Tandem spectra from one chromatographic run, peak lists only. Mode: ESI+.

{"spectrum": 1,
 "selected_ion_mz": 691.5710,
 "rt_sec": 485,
 "mz": [631.496,237.105,379.248,674.380,276.264,677.857,435.279,675.420,455.151,521.169,194.103,256.275,260.088,387.291],
 "intensity": [999,385,272,243,213,190,178,178,160,160,148,148,142,142]}

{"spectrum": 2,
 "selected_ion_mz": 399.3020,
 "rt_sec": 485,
 "mz": [51.984,344.044,381.309,212.141,203.173,285.117,292.270,381.332,178.101,237.185,382.310,335.165],
 "intensity": [999,999,731,536,512,439,384,366,363,341,341,312]}

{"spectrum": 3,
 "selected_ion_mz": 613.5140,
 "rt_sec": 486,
 "mz": [131.084,149.123,272.243,574.547,179.144,315.228,135.120,176.109,147.133,253.187,543.470,340.297,541.461,241.198],
 "intensity": [999,856,629,621,520,520,462,445,428,386,378,352,352,327]}

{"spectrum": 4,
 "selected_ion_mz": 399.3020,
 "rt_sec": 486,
 "mz": [399.306,331.218,190.124,248.167,271.149,235.172,381.361,357.024,381.271,141.005,214.075,288.682,327.285,257.179],
 "intensity": [999,129,100,97,74,68,65,58,58,55,51,48,48,48]}

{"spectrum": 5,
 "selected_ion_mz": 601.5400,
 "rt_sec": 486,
 "mz": [265.250,528.473,321.236,340.284,545.495,245.234,527.485,123.115,322.239,135.112,151.148,95.083,546.484,147.118],
 "intensity": [999,659,622,619,551,534,414,406,366,304,286,282,264,242]}

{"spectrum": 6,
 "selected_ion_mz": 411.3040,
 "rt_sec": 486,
 "mz": [395.327,396.333,285.189,163.148,269.188,69.071,353.288,187.110,147.122,147.082,157.106,251.184,187.153,271.192],
 "intensity": [999,199,129,101,98,88,69,65,62,58,58,58,57,51]}

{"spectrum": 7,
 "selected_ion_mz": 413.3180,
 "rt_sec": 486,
 "mz": [395.331,396.330,175.113,395.310,269.189,149.135,397.337,342.288,157.102,394.308,270.197,271.207,258.150,93.072],
 "intensity": [999,222,219,151,148,134,123,104,89,88,75,69,66,56]}

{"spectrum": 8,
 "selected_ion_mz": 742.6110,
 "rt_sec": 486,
 "mz": [601.518,602.517,603.533,602.542,311.295,603.506,184.070],
 "intensity": [999,374,186,100,84,54,31]}

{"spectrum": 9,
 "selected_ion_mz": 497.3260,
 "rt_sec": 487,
 "mz": [236.149,480.369,481.362,492.825,366.266,391.243,436.361,466.333,480.413,371.209,192.178,457.209,422.286,195.118],
 "intensity": [999,656,297,209,137,109,109,100,96,91,82,82,77,73]}

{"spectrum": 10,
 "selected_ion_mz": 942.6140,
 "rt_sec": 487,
 "mz": [367.082,395.076,907.610,435.184,376.303,453.073,377.318,552.111,548.153,728.397,396.077,324.061,471.136,250.174],
 "intensity": [999,896,602,534,500,406,384,337,310,282,269,265,265,230]}

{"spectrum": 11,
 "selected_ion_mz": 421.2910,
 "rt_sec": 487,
 "mz": [407.301,421.286,405.308,403.298,365.251,235.141,389.282,265.153,267.169,249.168,95.085,211.146,269.152,405.267],
 "intensity": [999,602,456,452,443,405,405,396,396,377,367,358,358,349]}

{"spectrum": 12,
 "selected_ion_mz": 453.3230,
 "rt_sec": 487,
 "mz": [411.322,413.347,413.329,257.157,396.334,392.357,411.244,395.334,395.312,421.318,422.315,412.322,265.163,389.293],
 "intensity": [999,492,345,334,277,250,232,215,207,202,195,189,182,166]}

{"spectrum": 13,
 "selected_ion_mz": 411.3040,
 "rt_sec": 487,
 "mz": [395.332,393.321,327.209,285.186,269.181,107.054,287.191,191.107,173.103,396.337,329.277,202.163,175.105,263.121],
 "intensity": [999,203,180,179,157,153,136,123,110,107,102,100,99,98]}

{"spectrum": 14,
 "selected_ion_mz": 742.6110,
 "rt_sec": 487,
 "mz": [601.521,602.520,311.293,603.518,603.545,312.297,604.532,184.072],
 "intensity": [999,407,205,120,119,69,43,31]}

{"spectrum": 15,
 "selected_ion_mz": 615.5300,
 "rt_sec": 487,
 "mz": [615.522,377.319,420.354,600.495,217.121,135.110,597.488,195.142,378.323,119.085,305.232,517.389,180.058,377.337],
 "intensity": [999,448,401,265,212,192,189,180,168,157,153,147,139,133]}

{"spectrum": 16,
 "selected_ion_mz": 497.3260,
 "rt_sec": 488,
 "mz": [480.373,236.151,481.358,467.300,459.279,497.320,384.164,460.290,483.307,136.058,265.179,459.368,478.337,55.053],
 "intensity": [999,476,320,189,187,154,142,137,137,129,100,92,92,87]}

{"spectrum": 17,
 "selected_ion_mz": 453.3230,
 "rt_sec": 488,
 "mz": [411.324,412.326,413.337,421.307,409.141,435.241,189.090,425.311,395.268,227.179,411.170,412.300,395.336,287.204],
 "intensity": [999,596,281,175,152,150,133,133,132,118,103,79,77,77]}

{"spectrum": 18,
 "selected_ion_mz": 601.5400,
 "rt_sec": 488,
 "mz": [545.497,321.238,95.085,121.104,319.261,106.070,245.224,175.143,337.273,265.250,266.241,165.168,248.251,189.167],
 "intensity": [999,807,691,691,542,527,516,487,487,471,380,323,323,309]}

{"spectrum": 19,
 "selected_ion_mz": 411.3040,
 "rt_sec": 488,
 "mz": [353.268,395.331,231.138,147.176,226.153,341.252,396.333,253.196,285.177,171.118,269.184,191.110,245.148,287.201],
 "intensity": [999,742,493,465,386,340,312,306,284,278,270,267,255,249]}

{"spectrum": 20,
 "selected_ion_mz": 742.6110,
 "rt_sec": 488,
 "mz": [601.519,602.521,603.534,311.292,603.505,312.308,604.539],
 "intensity": [999,440,192,138,61,51,50]}

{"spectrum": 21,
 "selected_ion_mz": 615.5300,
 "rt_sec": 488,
 "mz": [377.321,378.324,600.512,333.236,359.263,588.484,335.259,337.227,597.455,523.460,410.308,253.254,279.240,337.265],
 "intensity": [999,231,213,152,149,149,142,139,132,127,122,106,106,106]}

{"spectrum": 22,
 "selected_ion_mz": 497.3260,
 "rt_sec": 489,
 "mz": [459.282,481.368,480.371,459.261,459.335,460.293,497.330,236.145,363.261,382.223,457.324,459.201,367.193,395.212],
 "intensity": [999,623,373,251,184,156,134,128,107,92,70,67,61,61]}

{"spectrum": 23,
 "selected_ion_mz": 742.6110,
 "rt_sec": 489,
 "mz": [601.520,602.523,603.535,601.484,604.552,603.557,311.298],
 "intensity": [999,466,222,120,86,63,45]}

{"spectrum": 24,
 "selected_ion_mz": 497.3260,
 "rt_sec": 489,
 "mz": [459.291,459.272,460.296,480.367,457.269,236.152,267.157,89.064,236.201,481.368,459.401,309.107,377.327,481.334],
 "intensity": [999,906,407,348,345,293,183,114,114,106,99,95,88,88]}

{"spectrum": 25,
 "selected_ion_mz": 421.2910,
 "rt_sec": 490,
 "mz": [405.302,391.303,105.072,296.165,391.286,165.089,300.284,307.209,157.105,249.166,405.270,174.141,83.084,333.228],
 "intensity": [999,458,448,371,356,312,295,259,218,206,195,183,171,171]}

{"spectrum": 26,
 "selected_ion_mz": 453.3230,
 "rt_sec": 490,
 "mz": [411.323,412.327,287.198,413.331,341.248,288.202],
 "intensity": [999,493,104,60,37,33]}

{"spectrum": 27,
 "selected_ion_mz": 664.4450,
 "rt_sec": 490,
 "mz": [270.071,552.330,271.076,541.242,495.333,664.454,447.088,602.387,526.347,550.535,508.353,141.894,55.019],
 "intensity": [999,117,76,70,63,51,50,48,45,43,38,34,33]}

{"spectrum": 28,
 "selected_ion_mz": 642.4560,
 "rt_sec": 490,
 "mz": [248.092,249.093,377.327,266.102,250.092],
 "intensity": [999,72,39,34,33]}

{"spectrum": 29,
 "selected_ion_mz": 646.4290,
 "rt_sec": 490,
 "mz": [270.076,250.109,251.175,271.075,395.285,592.416,250.233,469.076,137.138,226.187,315.284,259.207,505.399,351.177],
 "intensity": [999,381,300,240,227,179,145,134,120,117,107,86,86,83]}

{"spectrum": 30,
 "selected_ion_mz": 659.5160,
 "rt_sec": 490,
 "mz": [483.272,334.280,123.994,641.518,282.103,528.152,620.351,319.219,347.114,600.330,479.262,132.092,337.286,205.032],
 "intensity": [999,704,442,410,399,357,357,284,242,231,210,200,200,199]}

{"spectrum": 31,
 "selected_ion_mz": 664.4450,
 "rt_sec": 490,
 "mz": [270.073,271.072,535.302,451.336,646.146,312.329,167.061,664.443,550.532],
 "intensity": [999,226,60,51,49,47,46,39,33]}

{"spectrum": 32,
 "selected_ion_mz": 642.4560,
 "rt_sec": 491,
 "mz": [248.092,249.095,266.104],
 "intensity": [999,211,32]}

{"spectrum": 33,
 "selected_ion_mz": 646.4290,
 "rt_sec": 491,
 "mz": [270.071,250.102,247.100,545.257,248.097,271.079,121.104,364.275,563.300,629.376,259.152,533.138,592.393,145.032],
 "intensity": [999,86,81,65,63,59,52,46,45,41,39,36,36,35]}

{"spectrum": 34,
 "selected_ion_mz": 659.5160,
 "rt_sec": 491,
 "mz": [282.092,659.520,619.449,267.171,276.118,561.350,252.184,619.427,286.056,279.224,604.339,181.098,303.235,500.220],
 "intensity": [999,799,676,304,284,284,273,255,220,215,215,206,206,206]}

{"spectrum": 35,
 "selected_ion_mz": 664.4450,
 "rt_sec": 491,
 "mz": [270.071,271.082,85.071,551.342,271.234,495.269,272.085,317.274,184.070,257.215,496.253,497.264],
 "intensity": [999,183,133,41,38,35,34,33,32,32,30,30]}

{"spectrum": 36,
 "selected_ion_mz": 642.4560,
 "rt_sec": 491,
 "mz": [248.091,249.096,377.314],
 "intensity": [999,171,31]}

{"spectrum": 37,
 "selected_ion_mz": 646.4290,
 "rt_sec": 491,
 "mz": [270.074,271.080,249.098,248.095,270.100,250.094,269.089,367.275,337.269],
 "intensity": [999,200,99,52,48,41,34,32,31]}

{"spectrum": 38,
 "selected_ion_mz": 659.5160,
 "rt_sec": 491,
 "mz": [483.334,282.095,361.234,551.330,641.497,646.256,588.350,584.436,573.323,181.087,293.227,595.413,634.614,265.109],
 "intensity": [999,448,272,199,176,159,153,148,142,136,136,136,136,125]}

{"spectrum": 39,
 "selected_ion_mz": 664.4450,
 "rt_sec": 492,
 "mz": [270.074,271.076],
 "intensity": [999,217]}

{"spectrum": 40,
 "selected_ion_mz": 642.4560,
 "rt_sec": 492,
 "mz": [248.092,249.094],
 "intensity": [999,131]}

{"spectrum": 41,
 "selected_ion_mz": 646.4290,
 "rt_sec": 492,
 "mz": [270.074,250.101,271.077,95.084],
 "intensity": [999,45,33,31]}

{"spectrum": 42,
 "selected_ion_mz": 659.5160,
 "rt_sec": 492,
 "mz": [282.096,476.276,614.488,517.307,487.810,222.266,242.080,337.270,378.324,441.270,589.320,490.293,619.451,138.015],
 "intensity": [999,505,347,315,305,294,284,263,263,252,231,221,210,200]}

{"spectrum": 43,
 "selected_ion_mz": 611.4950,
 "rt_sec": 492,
 "mz": [311.288,377.322,319.223,319.211,320.226,378.310,234.076,319.240,301.215,378.332,356.056,179.146,573.332,281.052],
 "intensity": [999,793,370,311,275,207,205,177,158,150,147,145,132,126]}

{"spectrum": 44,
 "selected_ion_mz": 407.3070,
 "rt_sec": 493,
 "mz": [375.302,376.304,250.176,374.288,235.143,143.090,251.180,350.295,145.103,249.159,391.299,291.213,197.133,326.261],
 "intensity": [999,527,338,329,304,226,222,209,184,172,172,170,160,158]}

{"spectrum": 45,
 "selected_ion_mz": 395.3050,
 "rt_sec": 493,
 "mz": [377.320,311.237,251.180,293.226,378.322,307.242,199.147,213.162,237.163,325.254,223.149,195.117,159.114,335.254],
 "intensity": [999,638,281,225,218,180,170,165,134,130,128,116,105,102]}

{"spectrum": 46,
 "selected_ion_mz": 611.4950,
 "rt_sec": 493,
 "mz": [377.322,319.226,234.073,293.229,252.186,378.314,162.062,378.335,311.296,277.210,301.211,283.245,251.179,294.221],
 "intensity": [999,481,376,208,199,175,146,120,115,112,105,103,88,84]}

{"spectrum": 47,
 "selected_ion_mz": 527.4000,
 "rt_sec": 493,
 "mz": [321.257,489.334,489.380,243.122,403.201,422.315,409.101,490.337,337.153,309.120,404.270,390.165,454.152,487.266],
 "intensity": [999,886,835,545,472,472,436,436,418,345,327,309,291,291]}

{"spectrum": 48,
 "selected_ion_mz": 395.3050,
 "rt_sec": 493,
 "mz": [377.319,311.236,251.178,378.319,269.188,253.193,307.242,185.133,213.161,293.218,269.225,147.118,199.151,197.131],
 "intensity": [999,368,262,262,200,175,171,163,131,121,121,118,113,110]}

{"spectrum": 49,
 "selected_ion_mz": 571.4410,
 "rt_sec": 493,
 "mz": [441.371,123.114,512.359,193.159,539.431,305.246,540.465,501.388,277.203,278.288,315.204,423.253,109.097,165.127],
 "intensity": [999,977,933,688,455,422,389,377,344,300,300,300,255,255]}

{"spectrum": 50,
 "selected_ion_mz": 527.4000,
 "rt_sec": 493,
 "mz": [511.362,487.336,169.051,285.098,496.314,513.335,360.096,489.325,89.058,405.200,243.140,466.447,286.163,349.211],
 "intensity": [999,401,385,385,311,278,270,233,188,188,156,155,147,147]}

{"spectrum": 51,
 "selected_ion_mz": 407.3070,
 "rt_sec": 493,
 "mz": [375.306,250.173,251.182,215.143,349.284,284.176,252.185,391.299,216.150,239.185,291.212,198.064,240.155,278.185],
 "intensity": [999,969,891,735,731,511,472,399,375,262,248,228,225,225]}

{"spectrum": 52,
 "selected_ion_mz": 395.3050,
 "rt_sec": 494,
 "mz": [377.319,293.225,307.243,311.238,251.176,325.250,253.196,378.324,312.238,269.226,311.226,294.232,335.268,211.143],
 "intensity": [999,604,293,288,260,217,202,166,163,149,128,119,111,105]}

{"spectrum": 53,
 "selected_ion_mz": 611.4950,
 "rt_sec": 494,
 "mz": [377.319,378.324,234.073,319.227,378.302,293.225,251.177,253.193,277.213,252.177,235.073,294.221,379.330,251.231],
 "intensity": [999,620,593,446,206,204,164,158,121,121,104,96,71,70]}

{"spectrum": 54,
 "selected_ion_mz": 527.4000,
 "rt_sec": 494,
 "mz": [483.177,484.195,489.324,493.322,327.197,276.258,471.256,234.123,330.169,319.256,404.191,243.212,290.187,443.192],
 "intensity": [999,876,797,713,673,591,550,449,449,408,408,387,387,387]}

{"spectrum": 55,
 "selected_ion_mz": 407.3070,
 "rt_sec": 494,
 "mz": [375.306,215.145,284.173,250.168,377.318,249.171,197.131,283.175,157.100,376.286,279.206,375.269,143.087,249.148],
 "intensity": [999,734,523,360,322,302,290,275,260,240,237,219,211,203]}

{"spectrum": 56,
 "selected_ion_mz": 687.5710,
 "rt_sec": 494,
 "mz": [270.073,646.384,647.393,271.075,628.714,319.041,223.183,272.060,613.958,248.090,439.283,549.496,674.618,80.883],
 "intensity": [999,245,218,171,86,75,67,59,56,47,43,42,40,37]}

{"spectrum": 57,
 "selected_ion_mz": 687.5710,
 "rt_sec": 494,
 "mz": [270.071,646.385,271.078,647.391,648.398,248.094,549.498,483.373],
 "intensity": [999,434,153,151,84,72,64,42]}

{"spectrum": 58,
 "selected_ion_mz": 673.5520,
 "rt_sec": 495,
 "mz": [296.110,381.272,339.288,501.351,262.253,613.490,593.414,250.252,411.180,174.095,239.110,313.282,335.217,656.408],
 "intensity": [999,999,901,901,883,803,745,666,627,607,568,529,510,510]}

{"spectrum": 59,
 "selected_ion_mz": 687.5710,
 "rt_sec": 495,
 "mz": [270.074,646.387,271.082,647.391,648.375,674.276,647.368,349.263,351.247,407.304,549.489],
 "intensity": [999,390,179,132,69,56,54,51,51,49,49]}

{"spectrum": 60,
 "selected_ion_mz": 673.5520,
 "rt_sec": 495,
 "mz": [381.267,293.222,673.558,339.287,392.244,462.377,433.111,243.207,191.042,321.231,234.075,267.096,640.381,265.079],
 "intensity": [999,803,768,753,753,715,690,577,502,502,439,439,364,351]}

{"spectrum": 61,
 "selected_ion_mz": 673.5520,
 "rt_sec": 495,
 "mz": [377.304,381.275,335.244,262.259,335.261,183.122,551.343,133.092,295.104,633.370,655.472,568.416,630.372,102.131],
 "intensity": [999,714,492,409,378,333,314,304,285,266,266,257,219,200]}

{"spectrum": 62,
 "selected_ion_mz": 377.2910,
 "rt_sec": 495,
 "mz": [293.226,252.188,253.189,251.172,251.186,307.243,183.119,157.100,159.116,199.146,197.130,171.116,121.101,213.163],
 "intensity": [999,512,428,338,315,305,254,251,246,234,229,222,218,214]}

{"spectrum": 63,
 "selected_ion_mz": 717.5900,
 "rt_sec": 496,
 "mz": [575.503,576.501,676.391,677.401,577.516,379.244,657.511,379.260,578.517,107.085,313.275,658.513,678.405,435.280],
 "intensity": [999,828,749,431,416,224,190,153,145,89,64,55,53,48]}

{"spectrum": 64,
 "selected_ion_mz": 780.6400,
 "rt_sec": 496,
 "mz": [184.073,597.488,721.480,124.998,722.469,598.488,86.096,597.467,146.981],
 "intensity": [999,155,143,109,64,55,51,45,33]}

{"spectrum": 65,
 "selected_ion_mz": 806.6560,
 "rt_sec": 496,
 "mz": [747.483,623.509,624.501,601.509,748.497,749.501,625.494,602.527,395.236,356.269,625.536,271.206,513.431],
 "intensity": [999,945,544,264,195,75,63,53,51,46,43,40,36]}

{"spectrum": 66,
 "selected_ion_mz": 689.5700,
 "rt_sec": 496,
 "mz": [687.526,687.500,655.495,270.069,271.080,251.170,549.477,186.006,407.264,646.420,647.395,672.410,461.334],
 "intensity": [999,282,215,183,164,89,86,83,81,65,65,65,59]}

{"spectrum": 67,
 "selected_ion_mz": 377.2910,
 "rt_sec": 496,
 "mz": [251.180,293.224,157.100,171.115,159.116,183.118,223.147,253.195,211.146,307.231,237.166,184.117,307.248,197.129],
 "intensity": [999,793,555,436,435,377,371,232,214,211,196,196,184,179]}

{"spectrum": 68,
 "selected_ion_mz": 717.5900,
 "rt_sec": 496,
 "mz": [575.504,676.395,576.506,577.516,379.243,677.401,657.504,658.518,657.531,578.513,678.395,435.279,454.308,559.388],
 "intensity": [999,828,599,352,264,244,183,91,90,70,68,43,40,38]}

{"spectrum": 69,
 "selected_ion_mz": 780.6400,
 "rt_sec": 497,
 "mz": [184.073,597.486,721.479,598.490,86.097,88.104,575.506,125.002],
 "intensity": [999,205,114,90,79,54,43,37]}

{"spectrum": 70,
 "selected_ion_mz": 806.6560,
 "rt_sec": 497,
 "mz": [623.496,624.497,747.492,748.477,749.501,601.516,92.058,146.981,623.851,665.286,467.252,179.056,625.496],
 "intensity": [999,412,352,122,104,103,83,58,48,45,39,38,37]}

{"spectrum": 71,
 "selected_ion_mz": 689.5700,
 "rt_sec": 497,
 "mz": [687.513,271.071,270.073,655.489,436.291,687.456,352.247,549.481,656.963,656.500],
 "intensity": [999,238,138,113,86,83,79,72,52,50]}

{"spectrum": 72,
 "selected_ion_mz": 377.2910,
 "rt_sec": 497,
 "mz": [293.223,251.177,252.186,171.114,157.100,237.166,253.190,197.135,211.143,297.262,254.198,209.131,307.235,109.105],
 "intensity": [999,838,618,431,416,330,327,306,302,242,238,220,198,193]}

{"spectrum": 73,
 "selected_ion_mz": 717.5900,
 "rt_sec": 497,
 "mz": [575.501,676.398,576.507,677.398,577.513,657.510,578.515,379.245,657.473,678.400,658.515,381.254,456.330,375.249],
 "intensity": [999,912,628,534,326,217,205,171,125,102,70,52,38,37]}

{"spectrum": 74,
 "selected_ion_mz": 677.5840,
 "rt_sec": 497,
 "mz": [339.291,335.258,145.092,123.114,339.249,493.394,261.214,81.068,340.286,93.068,107.091,244.207,95.087,149.142],
 "intensity": [999,323,297,293,191,181,155,134,133,127,123,116,110,99]}

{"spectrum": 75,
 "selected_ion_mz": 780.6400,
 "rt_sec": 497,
 "mz": [184.072,597.483,86.097,721.476,364.135,575.498,125.002,598.481,406.151,722.485],
 "intensity": [999,212,80,65,59,51,39,38,36,32]}

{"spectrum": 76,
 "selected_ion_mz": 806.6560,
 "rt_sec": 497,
 "mz": [623.497,747.503,624.503,748.495,625.490,601.513,602.521,146.978,625.518,543.486,326.116,337.276,93.066,415.284],
 "intensity": [999,516,420,378,156,115,107,100,77,70,64,59,51,51]}

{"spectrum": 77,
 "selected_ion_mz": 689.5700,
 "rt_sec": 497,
 "mz": [687.517,352.259,689.579,655.493,549.483,351.249,379.235,656.489,271.080],
 "intensity": [999,121,95,88,86,80,69,67,62]}

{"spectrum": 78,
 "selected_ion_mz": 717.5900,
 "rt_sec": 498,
 "mz": [676.397,575.500,576.506,677.400,577.514,379.247,657.500,380.247,435.276,577.487,353.290,337.272,95.088,186.112],
 "intensity": [999,933,782,543,419,235,233,118,113,79,61,51,40,39]}

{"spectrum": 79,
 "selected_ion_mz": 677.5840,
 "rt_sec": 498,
 "mz": [339.287,243.213,262.222,340.294,617.513,261.223,335.252,377.319,640.388,133.095,233.227,174.126,265.261,381.280],
 "intensity": [999,335,246,245,245,241,235,183,153,130,130,128,118,105]}

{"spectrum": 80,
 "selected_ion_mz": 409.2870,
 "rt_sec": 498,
 "mz": [285.186,189.090,135.043,283.174,393.296,313.291,147.118,137.055,203.104,267.175,286.194,257.152,223.142,251.174],
 "intensity": [999,824,515,380,353,320,296,286,276,273,273,269,236,232]}

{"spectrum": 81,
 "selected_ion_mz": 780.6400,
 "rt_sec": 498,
 "mz": [184.073,597.483,721.479,86.098,124.995,598.475,722.474],
 "intensity": [999,166,85,71,50,50,46]}

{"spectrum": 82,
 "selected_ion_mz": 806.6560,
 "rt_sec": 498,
 "mz": [623.494,624.501,747.504,748.491,747.474,601.516,209.126,678.045,750.338,625.502,146.986,206.080,146.977,749.477],
 "intensity": [999,758,483,475,342,201,119,119,114,110,105,91,91,83]}

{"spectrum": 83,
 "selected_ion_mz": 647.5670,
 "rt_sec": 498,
 "mz": [279.236,337.265,615.499,337.284,352.290,261.220,367.284,616.503,145.025,109.103,491.372,270.071,293.241,335.254],
 "intensity": [999,838,631,429,429,416,397,360,332,303,286,284,281,260]}

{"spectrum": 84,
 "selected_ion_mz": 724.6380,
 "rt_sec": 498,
 "mz": [276.268,546.517,544.506,290.281,562.510,545.517,286.273,264.276,259.242,657.335,382.327,277.265,352.311,294.273],
 "intensity": [999,278,274,227,109,107,93,82,82,60,53,52,50,49]}

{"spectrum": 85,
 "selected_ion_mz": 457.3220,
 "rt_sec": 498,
 "mz": [407.299,425.297,301.176,457.321,283.171,426.311,302.183,329.205,355.220,341.209,253.158,425.317,203.074,408.298],
 "intensity": [999,797,695,361,293,223,215,198,192,186,176,151,141,139]}

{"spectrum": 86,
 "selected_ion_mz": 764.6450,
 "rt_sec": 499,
 "mz": [623.503,429.112,630.131,723.490,702.367,764.655,721.471,516.225,601.526,659.524,184.124,624.493,681.524,522.172],
 "intensity": [999,688,572,456,431,416,408,348,310,282,257,249,241,232]}

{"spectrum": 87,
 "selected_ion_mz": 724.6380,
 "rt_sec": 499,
 "mz": [276.268,544.503,259.241,545.510,286.269,546.521,260.246,147.115,277.274,294.273,562.495,547.515,290.283,382.332],
 "intensity": [999,497,238,210,175,167,159,135,135,117,84,83,76,75]}

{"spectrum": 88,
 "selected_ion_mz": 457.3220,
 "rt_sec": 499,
 "mz": [301.182,425.305,407.297,426.314,355.225,241.161,187.074,203.075,283.169,223.149,109.072,145.103,191.069,149.054],
 "intensity": [999,954,512,344,338,301,251,181,155,152,116,116,115,112]}

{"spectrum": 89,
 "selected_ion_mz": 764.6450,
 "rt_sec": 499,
 "mz": [602.541,612.377,623.504,102.123,500.393,125.131,721.489,414.097,491.349,764.639,390.160,725.449,563.182,625.501],
 "intensity": [999,673,531,361,354,319,319,312,283,246,241,227,205,198]}

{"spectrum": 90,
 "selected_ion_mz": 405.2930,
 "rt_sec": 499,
 "mz": [249.166,405.290,189.090,251.142,229.158,281.189,247.152,391.293,195.182,373.291,253.161,368.266,378.317,109.105],
 "intensity": [999,880,809,760,683,640,506,494,429,408,380,380,352,347]}

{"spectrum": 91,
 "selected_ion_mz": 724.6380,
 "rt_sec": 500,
 "mz": [276.267,544.506,546.523,259.239,286.271,545.507,562.529,277.279,382.329,685.447,290.285,148.119,547.524,294.286],
 "intensity": [999,306,272,127,121,115,101,95,87,73,65,64,63,61]}

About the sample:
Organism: Lecanicillium psalliotae
Instrument: Xevo TQ MS
Sample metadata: strain: H35; medium: brown rice
Study: L psaliote H35 pure compared on three substrates
MassIVE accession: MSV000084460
